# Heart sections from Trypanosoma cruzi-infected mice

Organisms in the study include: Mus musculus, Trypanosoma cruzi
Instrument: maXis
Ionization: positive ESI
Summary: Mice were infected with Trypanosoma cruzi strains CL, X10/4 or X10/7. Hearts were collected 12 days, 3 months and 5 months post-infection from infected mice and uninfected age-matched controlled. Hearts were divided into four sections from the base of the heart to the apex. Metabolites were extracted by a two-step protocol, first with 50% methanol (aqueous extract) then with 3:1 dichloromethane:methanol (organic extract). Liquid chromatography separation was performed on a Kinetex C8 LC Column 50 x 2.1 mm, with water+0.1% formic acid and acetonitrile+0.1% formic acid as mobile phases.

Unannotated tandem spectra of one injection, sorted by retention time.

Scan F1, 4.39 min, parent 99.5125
(87.0020,16.3); (88.0041,47.4); (88.0482,4.4); (90.9495,9.3); (97.0108,100.0)

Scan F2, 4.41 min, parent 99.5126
(74.9337,5.4); (77.9784,9.0); (84.0041,8.4); (88.0067,17.4); (90.9468,5.8); (92.9519,5.6); (96.0098,28.5); (97.0104,100.0)

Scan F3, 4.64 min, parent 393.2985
(82.0637,15.9); (86.0968,14.6); (96.0808,11.6); (108.0809,11.2); (120.0867,16.7); (132.9985,12.4); (140.9851,20.2); (143.0831,13.3); (149.0228,14.6); (163.0000,13.7);
(177.0074,15.5); (179.1076,16.3); (184.0726,74.7); (185.0753,19.3); (190.9245,13.7); (264.2337,11.2); (264.2729,44.2); (281.1773,15.5); (341.2955,13.7); (375.2370,18.9);
(390.8939,19.7); (393.3013,100.0)

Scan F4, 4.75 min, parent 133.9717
(74.9363,28.2); (82.9401,13.2); (92.9487,19.8); (95.0494,6.6); (100.9485,13.5); (105.0477,13.5); (106.0643,8.4); (110.9585,12.5); (116.9708,12.8); (123.9632,100.0);
(130.9554,4.0)

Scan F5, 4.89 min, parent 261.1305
(74.9380,21.7); (96.9591,14.5); (110.0954,17.9); (110.9577,6.8); (115.9626,11.1); (196.0054,10.6); (216.8844,14.0); (238.8775,22.2); (261.1297,100.0)

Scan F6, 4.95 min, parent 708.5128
(147.1182,13.4); (251.0472,23.0); (307.1120,4.5); (327.0783,63.2); (328.0829,13.1); (329.0813,5.1); (363.1748,5.4); (383.1423,58.1); (384.1466,18.7); (385.1529,4.3);
(439.2047,76.9); (440.2059,22.2); (441.2099,3.9); (495.2649,100.0); (496.2661,30.6); (551.3287,49.9); (552.3345,15.1); (607.3937,53.9); (608.3967,16.8); (663.4519,33.5);
(664.4576,9.6); (708.5145,12.5)

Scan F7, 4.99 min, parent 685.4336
(79.0540,4.5); (82.0691,3.3); (86.0974,3.9); (93.0712,2.8); (95.0858,5.7); (139.0624,3.0); (140.1101,2.8); (204.9266,3.3); (264.2648,3.0); (292.2757,3.3);
(307.1004,3.9); (317.9506,2.9); (328.0791,7.0); (383.1414,4.3); (440.2041,4.1); (441.2095,3.4); (496.2724,4.3); (497.2785,3.6); (552.3325,3.4); (597.5947,3.3);
(665.4656,3.6); (685.4357,100.0)

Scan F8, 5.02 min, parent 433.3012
(171.0154,11.9); (179.0012,24.8); (180.9786,12.3); (182.9941,12.2); (194.9961,26.4); (196.9759,27.9); (197.0103,87.4); (198.0139,11.9); (198.9901,53.2); (213.0072,100.0);
(214.0057,28.8); (214.9888,53.2); (215.0206,13.7); (216.9993,25.7); (218.0037,16.4); (229.0029,93.1); (230.9984,13.4); (231.0142,18.8); (232.9960,34.2); (233.9966,14.0);
(247.0089,26.4); (433.3056,19.5)

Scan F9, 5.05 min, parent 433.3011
(86.0963,19.5); (169.0361,20.2); (179.0007,30.9); (180.9833,20.4); (182.9948,11.9); (184.0725,18.3); (194.9981,16.4); (196.9761,24.9); (197.0103,100.0); (198.9887,39.4);
(210.9903,13.1); (213.0085,86.0); (214.0053,12.4); (214.9832,33.0); (215.0119,12.4); (217.0045,22.8); (229.0024,40.1); (229.9978,18.3); (231.0142,27.3); (247.0131,48.7);
(248.0145,15.7); (433.2994,56.8)

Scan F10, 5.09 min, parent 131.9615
(80.9369,13.0); (86.0996,8.7); (97.0065,4.9); (98.9511,12.4); (118.9388,4.0); (121.9667,100.0); (122.9694,4.7); (131.9606,23.9)

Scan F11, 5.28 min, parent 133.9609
(74.9379,7.9); (77.0392,4.1); (79.0544,31.4); (80.0521,5.0); (92.9451,4.4); (93.9578,4.9); (95.0499,4.4); (100.9476,19.4); (105.0439,8.1); (106.0641,12.5);
(110.9595,4.3); (115.9598,8.6); (116.9707,4.7); (122.9692,3.7); (123.9640,100.0); (133.9628,7.3)

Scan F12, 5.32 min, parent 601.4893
(81.0711,9.4); (179.0006,21.5); (180.9775,25.8); (182.9946,13.7); (194.9974,35.1); (196.9743,9.6); (197.0128,72.0); (198.0076,15.4); (198.9905,57.3); (210.9908,17.2);
(213.0069,100.0); (214.0070,20.7); (214.9881,64.9); (217.0028,23.9); (229.0007,66.2); (229.9989,17.2); (231.0167,28.2); (232.9953,29.3); (247.0127,44.2); (248.9902,16.8);
(598.6263,13.6); (601.4883,54.2)

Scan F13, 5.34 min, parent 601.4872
(164.9878,12.2); (179.0041,17.3); (180.9868,14.8); (182.9972,29.7); (194.9984,22.6); (197.0112,89.6); (198.0121,26.9); (198.9889,53.6); (200.9984,13.2); (213.0059,100.0);
(214.0100,26.2); (214.9871,70.4); (217.0010,43.4); (229.0003,77.1); (230.0028,25.3); (230.9806,14.1); (231.0178,25.0); (232.9978,41.0); (247.0103,58.8); (248.9908,16.0);
(598.6288,13.7); (601.4835,36.1)

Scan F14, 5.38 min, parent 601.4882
(179.0010,24.4); (180.9804,18.1); (182.9961,16.6); (194.9967,30.3); (197.0124,84.7); (198.0143,19.9); (198.9916,75.4); (210.9953,14.9); (213.0062,100.0); (214.0069,28.5);
(214.9883,35.0); (215.9835,12.8); (217.0018,37.7); (229.0017,68.9); (229.9996,12.1); (231.0155,34.8); (232.9966,54.2); (247.0125,76.8); (248.0117,11.0); (249.0065,9.7);
(598.6314,10.3); (601.4827,27.8)

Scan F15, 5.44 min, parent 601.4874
(164.9855,8.8); (179.0007,16.6); (180.9803,23.2); (194.9949,27.2); (196.9785,16.5); (197.0110,100.0); (198.0115,13.1); (198.9911,57.4); (199.9906,12.2); (210.9916,17.9);
(213.0063,84.7); (214.0059,15.3); (214.9856,46.1); (217.0001,29.6); (229.0010,81.9); (230.0025,12.3); (231.0169,24.8); (232.9963,49.7); (247.0120,51.7); (249.0065,11.4);
(281.1062,9.0); (601.4893,37.7)

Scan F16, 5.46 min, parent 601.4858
(164.9866,10.1); (178.9997,17.7); (180.9826,18.2); (194.9956,39.2); (195.9969,12.1); (196.9774,10.5); (197.0110,97.5); (198.0106,13.2); (198.9917,50.4); (210.9909,27.4);
(213.0060,100.0); (214.0074,20.6); (214.9859,50.2); (217.0024,26.8); (229.0021,91.5); (230.0022,15.1); (231.0170,25.4); (232.9970,41.5); (247.0123,62.4); (248.0119,10.0);
(281.1065,8.2); (601.4883,38.9)

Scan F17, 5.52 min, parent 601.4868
(164.9861,7.5); (179.0022,17.6); (180.9793,18.4); (182.9957,11.1); (194.9960,36.3); (196.9753,15.5); (197.0121,78.1); (198.0120,9.7); (198.9913,46.4); (199.9920,7.9);
(210.9914,21.2); (213.0065,100.0); (214.0070,10.9); (214.9861,44.1); (217.0020,27.1); (229.0018,78.6); (230.0023,13.1); (231.0177,20.5); (232.9965,37.4); (247.0119,52.5);
(248.0126,7.6); (601.4855,22.9)

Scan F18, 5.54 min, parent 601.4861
(164.9846,13.6); (179.0011,22.8); (180.9797,18.4); (182.9980,9.1); (194.9963,33.5); (196.9750,18.2); (197.0113,100.0); (198.0120,14.5); (198.9915,48.6); (210.9904,21.3);
(213.0069,99.3); (214.0074,17.1); (214.9855,53.2); (217.0003,22.2); (229.0022,99.5); (230.0008,16.7); (231.0152,29.4); (232.9962,44.3); (247.0123,60.7); (248.0140,11.6);
(249.0044,9.4); (601.4862,31.6)

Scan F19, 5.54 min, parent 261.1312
(95.9477,11.0); (110.0382,16.7); (115.9630,12.8); (124.0874,11.4); (159.0260,6.0); (160.1141,15.3); (173.1049,12.5); (175.1374,8.9); (190.8783,10.7); (192.9411,4.6);
(197.9907,9.6); (199.1533,14.2); (217.1131,7.8); (237.8923,9.3); (259.1874,6.0); (261.1316,100.0)

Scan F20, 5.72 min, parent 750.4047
(91.0530,8.2); (147.1154,11.8); (184.0729,14.6); (237.1038,7.5); (264.2695,9.8); (271.0754,12.6); (311.1644,9.0); (331.1447,13.7); (333.0660,10.1); (333.1490,8.3);
(409.2385,9.3); (431.1183,9.9); (471.1562,11.4); (487.1747,15.7); (505.1914,9.5); (693.3517,41.1); (694.3557,19.8); (695.3585,7.9); (709.3781,100.0); (710.3831,45.0);
(711.3782,63.7); (712.3756,17.1)

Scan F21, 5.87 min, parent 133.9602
(74.9410,11.0); (75.9484,9.1); (79.0528,14.6); (82.9368,8.2); (92.9464,11.0); (95.0462,8.9); (96.0492,9.1); (100.9495,24.9); (105.0425,21.6); (106.0657,5.8);
(110.9529,20.9); (116.9652,4.1); (123.9646,100.0); (133.9626,8.2)

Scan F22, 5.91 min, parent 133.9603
(74.9374,3.2); (77.0383,6.5); (79.0549,21.4); (82.9382,13.2); (95.0480,9.5); (100.9490,10.3); (105.0453,15.7); (106.0661,3.6); (107.8627,4.0); (121.9643,9.5);
(123.9639,100.0); (125.9619,2.9)

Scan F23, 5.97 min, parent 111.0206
(74.9400,3.4); (88.0047,30.8); (89.0026,12.3); (92.9451,4.2); (97.0097,97.5); (98.0094,4.6); (100.9450,3.1); (102.9569,14.2); (106.0150,100.0)

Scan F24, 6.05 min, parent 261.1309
(80.9492,17.5); (83.0491,11.1); (111.9670,10.4); (116.9703,6.4); (121.0590,4.3); (132.0557,12.1); (149.1082,12.9); (156.8347,16.4); (164.9988,13.6); (218.1034,12.1);
(246.9134,11.1); (261.1329,100.0)

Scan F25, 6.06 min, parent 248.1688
(83.0639,4.6); (96.0653,4.8); (107.0611,12.6); (118.9667,4.4); (119.0345,2.3); (124.0876,100.0); (148.0862,17.6); (165.1124,3.9); (183.0222,2.0); (184.0791,3.6);
(189.1137,3.8); (190.1177,2.0); (206.1418,2.1)

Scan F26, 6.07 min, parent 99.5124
(82.0636,88.9); (88.0040,100.0); (92.9477,58.3); (97.0123,100.0)

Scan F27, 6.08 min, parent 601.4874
(164.9849,13.4); (178.9991,15.3); (180.9786,14.3); (182.9963,25.6); (194.9973,23.3); (196.9755,14.0); (197.0119,100.0); (198.0107,15.7); (198.9897,61.3); (210.9941,11.7);
(213.0069,90.3); (214.0084,20.6); (214.9869,41.3); (215.9868,9.2); (217.0009,37.0); (229.0025,78.1); (230.0031,12.8); (231.0145,21.9); (232.9977,42.0); (247.0114,65.3);
(281.1062,9.3); (601.4884,33.3)

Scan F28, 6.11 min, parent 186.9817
(77.9388,10.6); (79.0539,9.2); (94.9606,7.9); (104.9526,16.0); (112.9550,10.9); (116.9716,13.6); (117.9691,19.6); (118.9668,100.0); (119.9720,36.4); (120.9647,16.6);
(127.9721,8.2); (128.9553,3.0); (129.9729,8.4); (136.9792,13.6); (141.9860,10.6); (145.9572,10.3); (146.0860,10.3); (150.9579,13.9); (162.9950,16.0); (163.9846,7.1)

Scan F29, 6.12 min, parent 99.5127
(74.9353,14.6); (80.9409,14.6); (88.0027,100.0); (89.9517,29.1); (92.9485,51.8); (97.0096,99.1); (98.0086,40.0)

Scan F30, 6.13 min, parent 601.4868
(179.0011,15.3); (182.9909,11.3); (194.9962,26.9); (196.9772,18.2); (197.0117,56.5); (197.9759,9.5); (198.0140,23.0); (198.9913,57.6); (199.9875,9.7); (210.9921,15.0);
(213.0067,100.0); (214.0073,17.3); (214.9862,35.2); (217.0016,24.0); (229.0012,96.3); (230.0008,11.8); (231.0148,22.1); (232.9956,27.8); (234.9946,10.4); (247.0126,59.2);
(267.0896,10.2); (601.4884,39.5)

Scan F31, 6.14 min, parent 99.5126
(75.9369,8.1); (84.9444,4.2); (85.9385,4.5); (87.0031,71.5); (88.0069,16.5); (90.9466,41.7); (95.0073,19.1); (96.0077,77.0); (97.0090,100.0)

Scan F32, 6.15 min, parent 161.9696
(74.9380,7.8); (75.9446,7.1); (78.9270,8.0); (91.9626,7.3); (92.9456,8.2); (93.9570,8.7); (94.9633,14.4); (98.9598,7.1); (99.9700,8.0); (103.9492,5.2);
(104.9459,7.5); (112.9459,9.4); (115.9659,8.5); (116.9708,100.0); (117.9793,12.5); (118.9599,7.5); (120.9582,7.3); (124.9642,8.0); (126.9650,6.8); (133.9575,5.6);
(136.9696,7.1); (138.9607,11.5)

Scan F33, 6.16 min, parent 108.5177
(77.9972,21.0); (84.0046,31.3); (86.0082,30.7); (87.0041,39.1); (88.0041,7.8); (90.9464,8.6); (92.9959,11.6); (95.0127,44.5); (96.0099,100.0); (97.0072,19.1);
(98.9509,8.1); (99.9486,7.8); (104.0129,10.8); (105.0143,40.4); (106.0155,12.1); (106.0949,4.3)

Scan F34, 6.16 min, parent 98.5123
(74.9512,12.2); (84.0012,40.4); (87.0040,100.0); (88.0036,31.8); (88.9527,9.8); (90.9470,34.9); (92.9473,12.2); (93.0068,23.9); (95.0082,15.3); (96.0084,36.1)

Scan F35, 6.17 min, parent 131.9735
(74.9375,4.5); (88.0049,14.7); (89.0006,4.9); (90.9036,9.9); (90.9477,21.7); (92.0251,6.1); (97.0094,37.6); (98.9504,4.5); (100.9439,10.1); (102.9552,7.5);
(106.0149,20.1); (107.0148,28.6); (108.9005,5.7); (108.9158,7.1); (108.9576,10.7); (115.9625,18.7); (116.9611,5.0); (116.9720,6.2); (121.9654,100.0); (123.9625,7.6);
(126.9211,7.6); (131.9773,7.1)

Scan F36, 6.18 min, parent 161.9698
(74.9373,17.0); (78.9294,12.8); (84.9371,8.0); (89.9634,9.9); (90.0336,8.0); (96.9719,7.1); (102.9547,20.2); (113.9621,14.5); (114.9642,10.3); (116.9484,7.3);
(116.9723,100.0); (117.9805,34.4); (118.9708,8.9); (119.9720,9.9); (125.9416,7.1); (126.9675,7.3); (134.9715,15.8); (135.9898,7.8); (137.9829,10.3); (141.9606,8.7);
(142.9673,29.1); (146.0685,9.6)

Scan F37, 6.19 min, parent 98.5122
(74.9509,2.1); (74.9970,9.7); (78.0005,7.7); (80.9377,2.4); (84.0027,23.9); (85.0060,3.8); (86.0075,3.8); (87.0041,57.4); (88.9509,11.2); (90.9468,28.4);
(91.9485,3.5); (92.9474,8.3); (93.0076,11.6); (96.0096,100.0); (97.0092,12.1)

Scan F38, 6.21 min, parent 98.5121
(74.9996,3.5); (77.9983,6.8); (79.0019,2.8); (84.0024,6.5); (84.0231,3.5); (85.0059,3.8); (86.0069,9.7); (87.0043,99.3); (88.9497,4.3); (90.9472,49.9);
(93.0070,13.8); (94.9429,3.4); (96.0096,100.0); (97.0102,26.5)

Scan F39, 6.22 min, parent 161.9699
(75.9430,10.0); (76.9546,14.9); (83.9271,10.8); (89.9611,11.9); (93.9584,15.2); (102.9509,20.8); (104.9522,14.1); (110.9603,12.6); (114.9500,27.5); (116.9706,100.0);
(117.9372,12.3); (117.9808,46.9); (118.9747,10.4); (119.9566,16.4); (121.0738,10.8); (121.9668,12.3); (132.9546,12.3); (138.9486,12.3); (147.0749,11.2); (148.9472,10.4);
(153.9599,12.6); (159.9735,11.5)

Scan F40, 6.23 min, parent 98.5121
(74.9966,2.9); (75.9980,2.7); (77.0022,2.5); (77.9989,5.5); (84.0032,13.7); (87.0041,64.1); (87.1020,3.5); (88.0033,6.9); (90.9477,51.8); (92.9470,4.6);
(93.0122,3.5); (95.9864,3.0); (96.0095,100.0); (97.0089,23.2)

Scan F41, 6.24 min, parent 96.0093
(83.9321,39.7); (84.9265,34.6); (89.9955,51.3); (92.9300,43.6); (92.9978,100.0)

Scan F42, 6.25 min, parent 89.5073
(74.9981,32.3); (85.0006,7.2); (87.0024,100.0)

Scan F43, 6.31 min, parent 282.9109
(88.9514,11.5); (90.9482,100.0); (98.9449,16.5); (100.9444,16.9); (108.9576,40.9); (118.9657,11.5); (131.9733,22.1); (190.8719,18.5); (206.8869,13.8); (208.8851,71.1);
(210.0023,12.2); (213.8871,28.0); (224.8848,26.6); (226.0638,11.5); (226.8929,93.0); (227.8957,23.3); (231.8990,28.0); (236.8806,38.2); (241.8819,14.0); (243.8810,14.4);
(249.9104,27.8); (259.8993,15.3)

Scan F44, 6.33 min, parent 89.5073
(74.9964,6.4); (84.0044,14.5); (86.0078,12.2); (87.0041,100.0); (87.0504,8.1); (87.0660,8.0); (88.0058,4.8)

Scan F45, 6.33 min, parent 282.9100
(88.9506,12.0); (90.9472,85.4); (103.9527,6.8); (108.9577,19.8); (113.9640,31.2); (128.9348,9.0); (131.9749,18.5); (190.8816,11.8); (200.8635,7.3); (206.8945,11.6);
(208.8839,56.8); (209.8913,16.3); (210.8997,9.4); (214.8802,7.1); (218.8668,8.5); (219.8708,13.2); (226.8950,100.0); (227.8958,17.5); (231.9012,13.9); (233.8992,8.3);
(236.8771,23.4); (259.8936,29.6)

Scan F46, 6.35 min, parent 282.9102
(88.9509,10.7); (90.9471,87.7); (108.9590,41.7); (113.9741,15.3); (131.9717,15.1); (188.8754,13.9); (190.8694,15.5); (200.8641,12.7); (208.8840,100.0); (210.8972,23.6);
(213.8919,15.1); (220.8967,10.7); (224.8815,24.1); (226.8928,97.9); (227.8939,10.0); (231.9012,13.7); (236.8775,14.4); (249.9061,10.7); (254.8972,13.9); (256.8939,9.5);
(259.8944,42.4); (261.8771,15.3)

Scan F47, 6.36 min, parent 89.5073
(74.9961,13.9); (84.0041,12.9); (86.0074,13.6); (87.0035,100.0)

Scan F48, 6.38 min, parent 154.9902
(85.9463,8.1); (86.9536,11.2); (90.9491,100.0); (92.9477,7.3); (100.9434,7.8); (102.9477,19.2); (103.9556,15.1); (105.9810,8.1); (108.9587,8.1); (112.9508,13.5);
(113.9607,26.5); (114.9509,7.0); (114.9844,7.0); (118.9655,6.0); (120.9547,5.7); (122.9752,6.2); (125.0701,7.8); (125.9665,16.4); (131.9745,24.4); (134.9579,5.7);
(142.9664,9.9); (143.9767,9.6)

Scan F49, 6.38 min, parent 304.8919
(108.9584,30.3); (118.9425,13.8); (157.0025,15.8); (163.8832,50.3); (179.8759,22.7); (179.9006,15.8); (180.8871,37.5); (190.8798,14.1); (197.8941,29.9); (198.8983,43.8);
(199.9033,12.8); (213.8917,13.8); (214.8911,33.2); (215.8984,44.1); (217.9042,12.5); (223.8664,17.8); (226.8935,100.0); (231.8953,17.8); (237.8840,17.1); (250.9422,13.5);
(253.8795,39.1); (272.9000,12.5)

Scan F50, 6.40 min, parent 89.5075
(74.9992,20.2); (86.0069,57.2); (87.0025,100.0)

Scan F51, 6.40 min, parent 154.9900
(74.9367,6.6); (81.0353,6.1); (84.9370,4.3); (88.9522,6.4); (89.9382,5.7); (90.9474,100.0); (97.9705,8.7); (98.9497,5.9); (100.9399,12.5); (102.9261,12.1);
(103.9561,19.8); (108.9571,15.3); (113.9667,36.7); (118.9401,7.7); (121.9564,6.8); (125.0683,5.5); (126.9655,21.0); (128.9486,5.7); (129.0279,8.4); (131.9758,29.4);
(132.9583,8.0); (133.9516,13.0)

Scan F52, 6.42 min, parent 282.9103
(90.9481,87.5); (92.9466,15.5); (97.9666,20.9); (108.9571,33.9); (126.9691,15.7); (131.9726,14.5); (190.8744,27.4); (195.8725,13.0); (208.8855,55.1); (209.8876,17.7);
(210.8990,31.9); (218.8659,13.0); (224.8774,12.5); (224.9031,14.7); (226.8928,100.0); (227.8905,14.0); (228.8941,15.2); (231.9017,32.2); (234.8794,11.5); (236.8775,30.9);
(249.9181,18.5); (259.8981,15.7)

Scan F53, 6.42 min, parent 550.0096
(74.9344,19.3); (90.9475,36.7); (95.0097,41.1); (108.9601,24.4); (115.9629,98.9); (117.9613,28.1); (125.0436,20.0); (133.9707,81.1); (176.9853,19.6); (184.9534,20.0);
(245.9389,21.5); (246.9228,23.3); (247.9322,100.0); (256.9674,19.3); (299.8605,19.6); (299.9283,34.8); (320.9177,19.6); (321.9223,19.6); (336.9270,22.2); (339.9426,21.5);
(433.9390,28.1); (526.9861,44.8)

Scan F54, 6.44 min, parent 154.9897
(84.0431,8.4); (85.9443,12.7); (90.9472,100.0); (96.9326,7.6); (100.9411,11.4); (102.9487,17.3); (108.8951,11.9); (108.9569,38.6); (109.9584,7.3); (110.9580,24.9);
(113.9639,29.2); (116.9766,8.4); (118.9381,7.6); (121.9624,8.4); (125.9616,10.5); (126.9689,23.0); (130.9343,7.6); (131.0624,8.4); (131.9733,38.1); (132.9750,8.1);
(148.9776,8.9); (150.9705,19.2)

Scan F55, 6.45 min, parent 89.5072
(74.9986,19.8); (86.0082,17.2); (87.0030,100.0)

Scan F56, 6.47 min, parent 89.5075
(75.4954,41.7); (84.5012,42.1); (85.7481,6.5); (87.0043,100.0)

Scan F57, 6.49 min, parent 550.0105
(74.9331,37.3); (90.9479,99.6); (92.9494,31.7); (95.0110,23.1); (115.9613,87.0); (118.9639,21.3); (131.9734,29.1); (133.9709,85.8); (151.9852,22.8); (166.9438,24.6);
(175.9847,28.4); (183.9518,19.0); (185.9493,32.5); (234.9675,19.4); (245.9359,32.1); (247.9332,100.0); (248.8935,23.1); (250.9121,52.2); (268.9200,19.8); (339.9404,21.3);
(433.9567,22.0); (527.4862,29.9)

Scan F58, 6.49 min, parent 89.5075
(78.0012,12.4); (85.0024,12.1); (87.0037,100.0)

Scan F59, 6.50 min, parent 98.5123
(74.9558,5.5); (78.0041,4.5); (82.9950,2.1); (85.9459,3.2); (86.0057,8.2); (87.0049,100.0); (88.9537,4.8); (90.9482,32.8); (95.0112,6.2); (95.9360,2.7);
(96.0099,55.0)

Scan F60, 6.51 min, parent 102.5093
(78.9307,51.5); (88.0266,47.1); (88.8716,30.9); (97.0276,100.0); (98.9426,35.3); (98.9952,76.5)

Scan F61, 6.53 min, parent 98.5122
(87.0052,100.0); (89.9617,9.4); (90.9477,37.3); (92.9493,3.4); (93.0044,4.6); (96.0102,90.2); (97.0110,5.5)

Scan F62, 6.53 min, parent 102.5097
(79.0206,15.7); (84.9580,21.3); (88.0235,100.0); (91.0001,15.2); (97.0091,14.7); (97.0275,34.5); (97.9508,17.8); (100.0045,21.3)

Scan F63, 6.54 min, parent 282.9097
(90.9460,100.0); (100.9426,15.1); (108.9587,29.7); (142.9698,18.4); (174.9001,15.1); (177.9076,15.1); (190.8653,20.1); (197.8918,24.3); (203.0673,18.0); (208.8845,81.2);
(209.8840,33.9); (213.8861,36.0); (215.8895,17.2); (218.8652,15.9); (220.8972,17.6); (224.8967,17.2); (226.8962,79.5); (231.9010,24.7); (241.8754,18.4); (244.9096,18.0);
(250.1111,17.2); (259.8951,48.1)
